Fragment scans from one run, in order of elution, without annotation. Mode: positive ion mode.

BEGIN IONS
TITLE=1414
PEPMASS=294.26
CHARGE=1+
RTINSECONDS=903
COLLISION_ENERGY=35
173.01 24
248.98 999
250.08 86
END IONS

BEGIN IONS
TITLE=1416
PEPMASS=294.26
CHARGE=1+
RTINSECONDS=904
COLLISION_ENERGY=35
173.03 24
249.02 999
250.13 88
END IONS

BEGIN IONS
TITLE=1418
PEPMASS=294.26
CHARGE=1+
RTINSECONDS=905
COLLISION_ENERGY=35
173.13 24
249.03 999
250.00 87
END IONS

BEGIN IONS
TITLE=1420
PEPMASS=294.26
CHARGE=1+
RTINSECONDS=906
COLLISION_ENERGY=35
173.14 23
249.05 999
250.07 105
END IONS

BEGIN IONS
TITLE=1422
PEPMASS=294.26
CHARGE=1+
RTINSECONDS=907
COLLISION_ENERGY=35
173.14 23
249.05 999
250.06 91
END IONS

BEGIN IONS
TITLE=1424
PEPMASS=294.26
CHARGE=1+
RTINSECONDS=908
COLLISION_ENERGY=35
249.01 999
250.10 101
END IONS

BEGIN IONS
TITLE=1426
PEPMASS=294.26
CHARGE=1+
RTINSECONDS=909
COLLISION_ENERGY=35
173.12 23
249.07 999
250.02 88
END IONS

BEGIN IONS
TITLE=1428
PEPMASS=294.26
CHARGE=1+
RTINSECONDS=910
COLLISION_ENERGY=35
172.99 28
249.03 999
250.11 104
END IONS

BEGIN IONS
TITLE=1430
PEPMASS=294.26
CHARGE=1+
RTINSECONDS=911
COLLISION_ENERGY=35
173.09 21
249.09 999
250.12 107
END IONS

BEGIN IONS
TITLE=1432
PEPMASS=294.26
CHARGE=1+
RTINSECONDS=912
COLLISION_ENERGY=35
173.02 20
249.02 999
249.98 89
END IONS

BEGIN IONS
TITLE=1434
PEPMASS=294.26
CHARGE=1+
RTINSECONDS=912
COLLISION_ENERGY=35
173.14 22
249.07 999
250.12 93
END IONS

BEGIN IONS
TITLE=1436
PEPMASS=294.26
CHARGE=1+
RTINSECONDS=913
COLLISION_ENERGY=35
172.94 25
249.02 999
250.09 124
END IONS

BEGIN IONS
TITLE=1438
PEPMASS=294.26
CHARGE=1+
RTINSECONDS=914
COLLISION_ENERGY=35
173.06 24
249.03 999
250.03 105
END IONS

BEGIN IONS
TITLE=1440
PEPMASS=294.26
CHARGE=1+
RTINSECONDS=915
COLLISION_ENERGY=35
173.17 21
249.10 999
250.15 97
END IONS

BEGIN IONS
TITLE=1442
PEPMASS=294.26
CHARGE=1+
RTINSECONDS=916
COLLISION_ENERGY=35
173.06 25
249.08 999
250.08 109
END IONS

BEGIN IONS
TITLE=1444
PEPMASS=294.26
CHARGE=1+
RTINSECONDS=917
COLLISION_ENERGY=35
249.03 999
250.08 111
END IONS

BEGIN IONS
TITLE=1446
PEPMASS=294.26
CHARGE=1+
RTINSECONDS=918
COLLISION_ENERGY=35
173.02 20
249.04 999
250.10 100
END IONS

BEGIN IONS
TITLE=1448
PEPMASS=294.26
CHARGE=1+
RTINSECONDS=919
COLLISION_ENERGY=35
172.97 23
249.03 999
250.11 101
END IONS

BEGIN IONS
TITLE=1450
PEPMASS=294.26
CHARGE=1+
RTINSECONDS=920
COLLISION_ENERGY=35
173.04 26
249.08 999
250.10 90
END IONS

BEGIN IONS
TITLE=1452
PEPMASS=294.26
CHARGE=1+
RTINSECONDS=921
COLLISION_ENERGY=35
249.04 999
250.09 105
END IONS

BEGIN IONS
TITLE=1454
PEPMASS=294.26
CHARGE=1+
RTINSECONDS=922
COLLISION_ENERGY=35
173.00 22
249.04 999
250.01 80
END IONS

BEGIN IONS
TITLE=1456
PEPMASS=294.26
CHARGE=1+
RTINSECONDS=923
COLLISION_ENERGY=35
173.13 23
249.04 999
250.09 121
END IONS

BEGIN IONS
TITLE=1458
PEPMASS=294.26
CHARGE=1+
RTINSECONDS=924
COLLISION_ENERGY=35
172.99 26
249.01 999
250.05 93
END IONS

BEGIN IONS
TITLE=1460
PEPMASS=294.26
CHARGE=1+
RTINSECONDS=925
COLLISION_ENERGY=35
172.94 22
249.05 999
250.06 104
END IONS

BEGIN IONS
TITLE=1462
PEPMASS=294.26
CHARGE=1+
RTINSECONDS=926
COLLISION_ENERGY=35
173.11 22
249.07 999
250.05 113
END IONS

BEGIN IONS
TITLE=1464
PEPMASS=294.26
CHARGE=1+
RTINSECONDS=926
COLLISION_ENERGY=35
173.04 25
249.02 999
250.02 88
END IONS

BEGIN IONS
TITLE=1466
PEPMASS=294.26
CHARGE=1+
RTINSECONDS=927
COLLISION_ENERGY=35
172.93 28
249.05 999
250.12 93
END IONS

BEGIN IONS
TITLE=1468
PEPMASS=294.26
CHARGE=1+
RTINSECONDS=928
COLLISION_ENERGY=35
173.08 25
249.09 999
250.13 102
END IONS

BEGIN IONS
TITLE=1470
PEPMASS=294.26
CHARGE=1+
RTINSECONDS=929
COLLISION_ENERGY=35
173.09 21
249.02 999
250.14 93
END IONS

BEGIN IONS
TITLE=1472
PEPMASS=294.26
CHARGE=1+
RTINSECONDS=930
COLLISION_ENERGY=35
172.99 20
249.04 999
250.09 93
END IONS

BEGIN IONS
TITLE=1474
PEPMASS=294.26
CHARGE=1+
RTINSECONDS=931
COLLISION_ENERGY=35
173.07 23
249.02 999
250.11 109
END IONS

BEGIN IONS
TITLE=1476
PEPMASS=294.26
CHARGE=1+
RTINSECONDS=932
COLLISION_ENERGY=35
173.07 25
249.03 999
250.02 94
END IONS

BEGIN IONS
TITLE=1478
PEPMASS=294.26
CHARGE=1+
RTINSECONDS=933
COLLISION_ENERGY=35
173.04 26
249.03 999
250.09 106
END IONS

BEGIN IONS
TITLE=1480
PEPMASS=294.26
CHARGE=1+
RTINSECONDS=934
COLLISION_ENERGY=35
173.08 29
249.07 999
250.08 108
END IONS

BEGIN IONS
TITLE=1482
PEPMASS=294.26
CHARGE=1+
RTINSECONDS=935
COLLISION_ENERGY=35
173.02 35
249.06 999
250.16 103
END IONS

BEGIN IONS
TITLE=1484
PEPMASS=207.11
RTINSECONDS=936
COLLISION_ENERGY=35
89.04 259
133.16 519
145.07 285
151.03 999
189.19 24
END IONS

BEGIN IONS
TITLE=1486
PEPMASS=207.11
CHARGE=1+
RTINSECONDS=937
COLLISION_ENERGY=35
89.11 260
101.16 27
133.03 537
145.04 313
151.07 999
END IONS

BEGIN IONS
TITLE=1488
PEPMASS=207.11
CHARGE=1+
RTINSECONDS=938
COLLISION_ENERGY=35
88.99 253
101.05 22
133.07 519
145.09 316
151.01 999
189.06 20
END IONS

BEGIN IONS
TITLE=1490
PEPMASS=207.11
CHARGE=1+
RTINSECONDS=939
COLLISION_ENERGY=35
88.95 267
101.06 23
133.04 507
145.15 353
151.08 999
166.11 26
END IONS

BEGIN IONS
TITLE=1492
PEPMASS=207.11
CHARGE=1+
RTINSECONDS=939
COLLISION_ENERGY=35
89.11 270
101.09 21
133.09 539
145.11 338
151.09 999
166.12 20
189.23 24
END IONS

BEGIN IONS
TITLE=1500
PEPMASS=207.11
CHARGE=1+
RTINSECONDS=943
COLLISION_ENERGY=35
89.10 301
101.10 22
133.03 545
145.07 328
151.10 999
END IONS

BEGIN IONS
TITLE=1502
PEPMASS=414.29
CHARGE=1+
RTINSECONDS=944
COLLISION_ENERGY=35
166.12 212
173.04 68
248.98 999
250.07 24
END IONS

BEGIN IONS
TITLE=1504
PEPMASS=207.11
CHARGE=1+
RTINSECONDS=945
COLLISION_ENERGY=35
89.01 293
133.04 504
145.04 323
151.11 999
END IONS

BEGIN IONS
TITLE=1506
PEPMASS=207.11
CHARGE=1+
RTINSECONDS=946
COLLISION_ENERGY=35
88.99 277
133.14 533
145.17 324
151.03 999
152.02 23
END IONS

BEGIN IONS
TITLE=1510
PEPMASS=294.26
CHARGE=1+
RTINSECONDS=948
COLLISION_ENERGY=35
172.98 27
249.03 999
250.08 100
END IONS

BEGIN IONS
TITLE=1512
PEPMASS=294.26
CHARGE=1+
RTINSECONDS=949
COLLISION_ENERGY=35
173.04 25
249.06 999
250.13 97
END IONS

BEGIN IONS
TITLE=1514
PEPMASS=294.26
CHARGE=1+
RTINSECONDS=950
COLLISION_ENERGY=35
172.99 21
249.03 999
250.09 105
END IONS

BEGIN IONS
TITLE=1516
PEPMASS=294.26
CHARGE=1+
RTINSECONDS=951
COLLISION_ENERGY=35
172.93 21
249.04 999
250.04 109
END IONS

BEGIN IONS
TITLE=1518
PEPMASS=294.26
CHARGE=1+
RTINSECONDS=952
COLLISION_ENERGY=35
173.02 24
249.04 999
250.14 106
END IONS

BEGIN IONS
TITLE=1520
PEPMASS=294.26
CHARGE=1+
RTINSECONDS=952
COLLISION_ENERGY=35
173.00 25
249.03 999
250.05 102
END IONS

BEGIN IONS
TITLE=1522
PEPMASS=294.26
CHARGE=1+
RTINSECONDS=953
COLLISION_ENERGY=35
173.07 21
248.99 999
250.03 95
END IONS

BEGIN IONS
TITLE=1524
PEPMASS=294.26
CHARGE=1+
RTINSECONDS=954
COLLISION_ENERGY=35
173.00 24
249.04 999
250.10 103
END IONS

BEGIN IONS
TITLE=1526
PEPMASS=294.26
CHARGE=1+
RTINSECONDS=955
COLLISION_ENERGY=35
172.98 25
249.03 999
250.08 112
END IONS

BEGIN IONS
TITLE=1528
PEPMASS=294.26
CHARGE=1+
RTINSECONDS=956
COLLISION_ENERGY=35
173.02 24
249.04 999
250.13 105
END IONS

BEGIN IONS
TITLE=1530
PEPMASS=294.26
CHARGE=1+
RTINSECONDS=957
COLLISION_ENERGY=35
173.10 24
249.01 999
250.11 92
END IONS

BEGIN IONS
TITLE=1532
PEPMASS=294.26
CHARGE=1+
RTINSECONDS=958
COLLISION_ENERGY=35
173.01 24
248.98 999
250.05 100
END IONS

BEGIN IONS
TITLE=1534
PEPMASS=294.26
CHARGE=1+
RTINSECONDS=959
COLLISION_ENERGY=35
173.15 26
249.04 999
250.11 97
END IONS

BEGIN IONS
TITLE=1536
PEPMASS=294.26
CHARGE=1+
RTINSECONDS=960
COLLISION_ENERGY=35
249.01 999
250.09 91
END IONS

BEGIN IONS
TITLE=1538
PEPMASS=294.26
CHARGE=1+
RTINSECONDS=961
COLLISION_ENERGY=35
173.03 26
249.11 999
250.14 99
END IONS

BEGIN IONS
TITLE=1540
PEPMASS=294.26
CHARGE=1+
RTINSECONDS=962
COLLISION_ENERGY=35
249.06 999
250.15 101
END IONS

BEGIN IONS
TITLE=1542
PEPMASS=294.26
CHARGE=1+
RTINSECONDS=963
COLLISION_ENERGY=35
249.04 999
250.07 101
END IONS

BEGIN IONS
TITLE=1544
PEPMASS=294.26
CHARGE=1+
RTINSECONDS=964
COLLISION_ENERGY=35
173.18 21
249.03 999
250.11 70
END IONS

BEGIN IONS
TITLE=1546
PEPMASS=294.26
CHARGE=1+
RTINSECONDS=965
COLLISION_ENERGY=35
173.06 29
249.01 999
250.14 86
END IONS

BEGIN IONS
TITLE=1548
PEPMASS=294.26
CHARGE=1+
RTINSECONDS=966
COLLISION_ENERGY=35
173.01 24
249.00 999
250.02 104
END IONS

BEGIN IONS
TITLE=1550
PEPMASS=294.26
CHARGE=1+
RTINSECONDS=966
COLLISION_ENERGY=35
173.11 26
249.03 999
250.02 83
END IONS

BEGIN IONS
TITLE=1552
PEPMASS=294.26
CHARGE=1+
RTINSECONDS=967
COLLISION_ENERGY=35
173.14 25
249.10 999
250.16 104
END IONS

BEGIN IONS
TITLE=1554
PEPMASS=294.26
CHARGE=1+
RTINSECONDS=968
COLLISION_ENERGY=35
173.01 25
249.06 999
250.18 107
END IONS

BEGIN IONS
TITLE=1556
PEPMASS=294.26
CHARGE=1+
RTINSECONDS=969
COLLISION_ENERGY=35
173.08 24
249.02 999
250.08 97
256.65 22
END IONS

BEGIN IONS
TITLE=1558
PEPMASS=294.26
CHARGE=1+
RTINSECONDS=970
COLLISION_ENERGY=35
249.05 999
250.07 103
END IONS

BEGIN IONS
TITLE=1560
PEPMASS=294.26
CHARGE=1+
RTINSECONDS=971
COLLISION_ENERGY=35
173.06 24
249.08 999
250.06 93
END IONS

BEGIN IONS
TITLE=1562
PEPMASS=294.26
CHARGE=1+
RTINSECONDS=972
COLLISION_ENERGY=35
173.12 25
249.07 999
250.15 124
END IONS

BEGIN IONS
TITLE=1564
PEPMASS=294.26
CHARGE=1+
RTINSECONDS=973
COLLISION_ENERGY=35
173.01 22
249.05 999
250.09 88
END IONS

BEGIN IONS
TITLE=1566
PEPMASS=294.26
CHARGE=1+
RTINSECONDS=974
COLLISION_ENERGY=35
173.13 22
249.07 999
250.13 93
END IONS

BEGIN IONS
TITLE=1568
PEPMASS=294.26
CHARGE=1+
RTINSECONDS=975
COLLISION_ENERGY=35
173.02 25
249.05 999
250.18 103
END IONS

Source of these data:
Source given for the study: Arabidopsis thaliana
Acquired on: LTQ-FT (Thermo Fisher Scientific)
Run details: tissue: culture cell; ecotype: T87; organism: Arabidopsis thaliana
Project: Arabidopsis thaliana T87 culture cell metabolite analysis
